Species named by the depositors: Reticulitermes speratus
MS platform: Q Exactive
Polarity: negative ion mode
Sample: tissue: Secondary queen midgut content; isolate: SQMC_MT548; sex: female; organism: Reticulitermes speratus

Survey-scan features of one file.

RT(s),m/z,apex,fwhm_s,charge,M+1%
807,476.8297,1.5e4,29,-,-
807,221.9878,1.4e4,12,-,-
807,257.9129,1.3e4,82,-,-
809,547.1537,1.7e4,30,-,-
809,325.8535,1.4e4,61,-,-
811,412.8519,1.8e4,40,-,-
811,327.9551,1.4e4,61,-,-
812,459.8376,2.2e4,25,-,-
812,392.8691,2.1e4,77,-,-
812,533.8063,2.0e4,19,-,-
812,308.9270,1.5e4,38,-,-
812,492.8047,1.5e4,24,-,-
812,446.9053,1.5e4,12,-,-
812,401.8822,1.3e4,50,-,-
814,340.2028,1.5e4,36,-,-
814,283.9291,1.3e4,12,-,-
814,294.8850,1.3e4,46,-,-
816,301.9340,1.3e4,31,-,-
817,634.3336,2.8e4,9,-,-
817,434.8715,1.7e4,96,-,-
817,358.8193,1.5e4,66,-,-
817,346.9240,1.3e4,69,-,-
819,523.7738,1.5e4,19,-,-
819,313.2383,1.4e4,42,-,-
821,296.9973,2.5e4,25,-,-
821,292.9576,1.8e4,14,-,-
821,521.8100,1.5e4,51,-,-
823,507.7987,2.5e4,41,-,-
823,291.8746,1.4e4,145,-,-
823,416.8789,1.3e4,25,-,-
823,336.8798,1.3e4,47,-,-
824,273.8813,1.7e4,97,-,-
826,348.8946,1.7e4,49,-,-
826,450.8442,1.7e4,95,-,-
828,550.7981,2.0e4,122,-,-
828,296.9475,1.9e4,84,-,-
828,306.9186,1.3e4,11,-,-
833,359.8707,2.6e4,60,-,-
833,396.8904,2.4e4,58,-,-
833,356.9219,1.6e4,52,-,-
833,488.8783,1.6e4,19,-,-
833,382.8851,1.3e4,10,-,-
835,338.9163,1.4e4,32,-,-
835,330.9082,1.4e4,51,-,-
836,502.8576,1.8e4,27,-,-
836,521.7737,1.7e4,12,-,-
836,311.8516,1.6e4,24,-,-
836,408.8938,1.5e4,52,-,-
838,533.8057,1.7e4,23,-,-
838,348.9840,1.5e4,81,-,-
838,539.8231,1.3e4,46,-,-
838,492.8044,1.3e4,12,-,-
838,283.9291,1.3e4,63,-,-
840,342.8245,1.8e4,14,-,-
840,439.8142,1.6e4,69,-,-
840,348.9396,1.5e4,36,-,-
840,374.8459,1.5e4,44,-,-
840,511.8185,1.3e4,10,-,-
841,346.9242,1.8e4,100,-,-
841,475.8325,1.3e4,10,-,-
843,280.9827,2.4e4,22,-,-
845,324.8816,3.1e4,9,-,-
845,608.8095,1.9e4,25,-,-
845,305.9174,1.5e4,18,-,-
845,496.1572,1.3e4,13,-,-
847,366.9053,2.6e4,7,-,-
847,265.8506,2.0e4,157,-,-
847,379.8660,1.6e4,68,-,-
847,325.8535,1.6e4,51,-,-
847,295.0433,1.4e4,66,-,-
847,260.9831,1.3e4,19,-,-
848,562.2549,1.9e4,8,-,-
848,337.9160,1.6e4,27,-,-
848,364.8869,1.6e4,39,-,-
848,298.2466,1.6e4,40,-,-
848,494.8219,1.6e4,30,-,-
848,259.0222,1.5e4,60,-,-
848,322.9134,1.4e4,24,-,-
850,316.9474,2.0e4,63,-,-
850,586.8193,1.4e4,13,-,-
850,378.8669,1.4e4,67,-,-
850,410.8126,1.4e4,14,-,-
850,543.8366,1.3e4,10,-,-
852,511.7910,1.3e4,15,-,-
852,343.8928,1.3e4,35,-,-
853,366.9103,2.6e4,41,-,-
853,453.8573,1.9e4,44,-,-
853,508.8738,1.7e4,25,-,-
853,391.8727,1.5e4,23,-,-
853,280.9672,1.4e4,73,-,-
853,492.8549,1.4e4,14,-,-
855,507.3162,1.9e4,9,-,-
855,343.1241,1.6e4,72,-,-
855,377.8667,1.6e4,50,-,-
855,337.9521,1.3e4,34,-,-
856,221.9879,1.5e4,23,-,-
858,356.9222,1.4e4,18,-,-
858,508.7781,1.3e4,13,-,-
859,397.8529,1.7e4,16,-,-
859,357.0607,1.6e4,21,-,-
